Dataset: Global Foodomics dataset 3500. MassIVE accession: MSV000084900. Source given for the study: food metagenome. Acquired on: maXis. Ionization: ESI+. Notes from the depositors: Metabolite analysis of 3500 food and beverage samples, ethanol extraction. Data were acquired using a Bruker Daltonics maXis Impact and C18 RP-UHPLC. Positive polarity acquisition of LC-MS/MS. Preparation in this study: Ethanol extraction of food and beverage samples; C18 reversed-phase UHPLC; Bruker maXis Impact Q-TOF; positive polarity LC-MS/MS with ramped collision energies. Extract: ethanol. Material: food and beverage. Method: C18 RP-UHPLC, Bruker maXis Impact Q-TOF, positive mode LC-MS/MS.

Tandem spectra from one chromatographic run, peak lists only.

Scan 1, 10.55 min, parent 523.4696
m/z	int
95.0843	27
144.0933	27
145.1009	39
253.1951	38
270.3121	26
381.3355	28
523.4714	100

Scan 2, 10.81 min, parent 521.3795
m/z	int
411.3407	19
521.3823	100

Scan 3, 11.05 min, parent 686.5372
m/z	int
83.0852	3
105.0699	8
109.0991	3
117.0687	5
122.0991	3
131.0859	4
286.2140	3
355.2988	4
356.2973	2
367.3006	3
381.2964	3
383.3202	6
384.3249	60
385.3271	15
386.3409	100
387.3440	28
388.3511	5
401.3510	25
402.3550	6
403.2819	4
403.3670	25
404.3676	10
405.3046	3
407.3167	3
513.2546	5
575.5001	6
576.4977	3
597.4827	4
598.4878	2
667.6136	18
668.6198	7
686.5427	30

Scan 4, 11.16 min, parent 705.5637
m/z	int
85.1030	6
355.2870	9
407.3151	12
409.3289	8
551.5037	18
552.5036	9
573.4854	10
601.5111	8
647.5142	7
703.5436	24
705.5624	100

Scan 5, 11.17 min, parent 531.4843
m/z	int
282.2789	6
531.4858	100

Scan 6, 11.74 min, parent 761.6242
m/z	int
101.0707	28
321.2403	13
461.3575	9
673.5436	10
700.5595	5
758.6000	10
759.6073	96
761.6249	100

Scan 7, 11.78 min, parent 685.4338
m/z	int
685.4339	100

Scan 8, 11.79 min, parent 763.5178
m/z	int
101.0706	100
102.0724	8
699.5551	2
759.6029	3
760.6098	6
761.6244	28

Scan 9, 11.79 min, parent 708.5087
m/z	int
439.2020	7
495.2643	64
496.2702	23
497.2704	8
551.3279	81
552.3306	22
553.3328	4
607.3871	100
608.3940	37
609.3955	10
663.4525	60
664.4565	37
665.4565	10

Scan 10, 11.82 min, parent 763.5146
m/z	int
101.0714	90
184.0712	5
323.2533	7
465.3954	6
467.4172	6
589.4766	5
760.6070	12
761.6252	100

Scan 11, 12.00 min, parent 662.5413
m/z	int
155.1431	10
383.3156	22
384.3242	6
405.2999	8
411.3491	9
433.3274	12
439.3778	12
467.4035	22
468.4117	10
489.3871	17
490.3897	9
495.4382	7
662.5398	100

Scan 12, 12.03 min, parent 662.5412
m/z	int
155.1418	6
383.3191	18
405.2965	22
411.3446	14
412.3549	5
433.3349	6
439.3726	8
467.4078	30
468.4115	5
489.3887	10
490.3992	5
495.4431	10
496.2626	4
662.5397	100

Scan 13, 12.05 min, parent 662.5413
m/z	int
95.0843	3
109.1015	2
137.1310	4
155.1410	10
183.1721	4
355.2811	3
383.3128	21
384.3149	6
405.2972	17
406.3018	6
411.3452	6
412.3555	3
433.3218	6
434.3268	3
439.3721	11
440.3802	3
461.3615	5
467.4090	21
468.4138	9
469.4188	5
489.3907	14
495.2586	6
495.4393	5
496.4408	3
517.4201	3
545.4522	2
551.3351	3
662.5394	100

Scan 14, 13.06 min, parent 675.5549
m/z	int
383.3139	6
397.3282	4
398.3337	4
405.3027	4
411.3459	6
433.3432	4
565.5215	8
587.5060	4
588.5079	4
675.5533	100

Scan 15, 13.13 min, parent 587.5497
m/z	int
107.9662	4
587.5504	100
